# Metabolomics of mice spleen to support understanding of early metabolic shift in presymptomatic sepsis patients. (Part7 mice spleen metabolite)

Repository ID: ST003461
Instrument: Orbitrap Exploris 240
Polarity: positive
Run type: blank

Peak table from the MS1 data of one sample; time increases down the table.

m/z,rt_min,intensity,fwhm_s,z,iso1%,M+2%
208.133,5.57,3.0e5,5,1,12,-
209.102,5.57,2.3e5,4,-,-,-
163.096,5.57,6.7e4,4,-,-,-
231.084,5.57,6.4e4,4,-,-,-
103.039,5.57,2.4e4,8,-,-,-
247.115,5.58,7.8e4,4,-,-,-
226.134,5.58,2.6e4,45,-,-,-
420.319,5.58,2.0e4,19,-,-,-
172.097,5.60,1.8e4,6,-,-,-
357.145,5.61,5.0e4,4,-,-,-
222.149,5.62,2.2e5,5,1,13,-
241.155,5.62,5.3e4,7,-,-,-
204.089,5.62,1.9e4,30,-,-,-
264.159,5.63,1.3e5,4,-,-,-
265.889,5.63,3.9e4,74,-,-,-
272.258,5.63,2.0e4,19,-,-,-
223.144,5.63,2.0e4,4,-,-,-
485.830,5.63,1.8e4,4,-,-,-
180.102,5.63,1.7e4,5,-,-,-
136.112,5.64,7.3e4,12,-,-,-
517.778,5.64,5.1e4,80,-,-,-
128.143,5.64,4.7e4,7,-,-,-
467.801,5.64,4.5e4,33,-,-,-
305.179,5.64,1.9e4,5,-,-,-
98.980,5.64,1.8e4,5,-,-,-
100.076,5.65,1.8e5,112,-,-,-
100.112,5.65,9.4e4,167,-,-,-
79.956,5.65,5.1e4,37,-,-,-
431.819,5.65,4.7e4,29,-,-,-
330.170,5.65,2.2e4,4,-,-,-
330.337,5.65,1.8e4,25,-,-,-
109.076,5.65,1.8e4,10,-,-,-
99.080,5.65,1.8e4,10,-,-,-
302.196,5.67,1.2e5,3,-,-,-
96.982,5.67,2.7e4,32,-,-,-
90.948,5.67,2.3e4,21,-,-,-
495.741,5.67,2.3e4,43,-,-,-
119.086,5.67,2.2e4,26,-,-,-
149.985,5.67,2.2e4,24,-,-,-
283.900,5.67,2.2e4,25,-,-,-
136.986,5.67,2.0e4,19,-,-,-
270.279,5.67,2.0e4,14,-,-,-
277.881,5.67,1.9e4,21,-,-,-
152.057,5.67,1.8e4,16,-,-,-
264.873,5.68,1.9e5,108,-,-,-
212.149,5.68,5.4e4,3,-,-,-
464.723,5.68,4.3e4,80,-,-,-
470.812,5.68,4.0e4,35,-,-,-
262.877,5.68,3.1e4,35,-,-,-
336.803,5.68,2.6e4,36,-,-,-
261.893,5.68,2.4e4,28,-,-,-
177.993,5.68,2.2e4,57,-,-,-
152.100,5.68,2.1e4,25,-,-,-
217.105,5.69,2.1e5,4,-,-,-
177.112,5.69,2.1e5,4,-,-,-
400.801,5.69,2.5e4,23,-,-,-
139.965,5.69,2.5e4,38,-,-,-
115.095,5.69,1.9e4,11,-,-,-
240.144,5.69,1.7e4,25,-,-,-
381.800,5.70,3.5e4,54,-,-,-
370.295,5.70,2.3e4,38,-,-,-
219.123,5.70,2.2e4,7,-,-,-
318.191,5.71,9.8e4,3,-,-,-
185.081,5.71,1.9e4,10,-,-,-
417.840,5.71,1.9e4,19,-,-,-
192.123,5.71,1.8e4,29,-,-,-
233.102,5.73,2.4e4,11,-,-,-
158.081,5.73,2.4e4,79,-,-,-
268.139,5.74,1.8e4,4,-,-,-
250.144,5.75,9.0e4,9,-,-,-
127.075,5.75,4.4e4,26,-,-,-
318.792,5.75,3.7e4,51,-,-,-
370.243,5.75,1.8e4,4,-,-,-
180.102,5.75,1.7e4,9,-,-,-
300.202,5.76,3.3e5,3,-,-,-
283.175,5.76,1.8e5,3,-,-,-
179.091,5.76,3.6e4,7,-,-,-
355.288,5.76,2.0e4,23,-,-,-
664.786,5.78,3.4e5,4,2,70,-
181.987,5.79,5.1e4,139,-,-,-
220.133,5.79,4.9e4,12,-,-,-
73.028,5.79,3.9e4,72,-,-,-
462.825,5.79,2.0e4,22,-,-,-
137.046,5.79,1.9e4,18,-,-,-
286.186,5.80,5.3e4,6,-,-,-
173.165,5.80,3.3e4,3,-,-,-
224.114,5.80,2.2e4,33,-,-,-
149.023,5.80,2.1e4,33,-,-,-
109.065,5.80,1.8e4,14,-,-,-
205.047,5.80,1.8e4,4,-,-,-
291.141,5.81,4.3e4,5,-,-,-
164.948,5.81,2.2e4,28,-,-,-
364.834,5.81,2.1e4,20,-,-,-
577.708,5.82,2.4e4,26,-,-,-
220.118,5.82,2.1e4,6,-,-,-
225.160,5.82,2.0e4,4,-,-,-
200.128,5.82,2.0e4,31,-,-,-
141.066,5.82,1.9e4,5,-,-,-
202.107,5.84,2.8e4,21,-,-,-
266.873,5.84,2.3e4,33,-,-,-
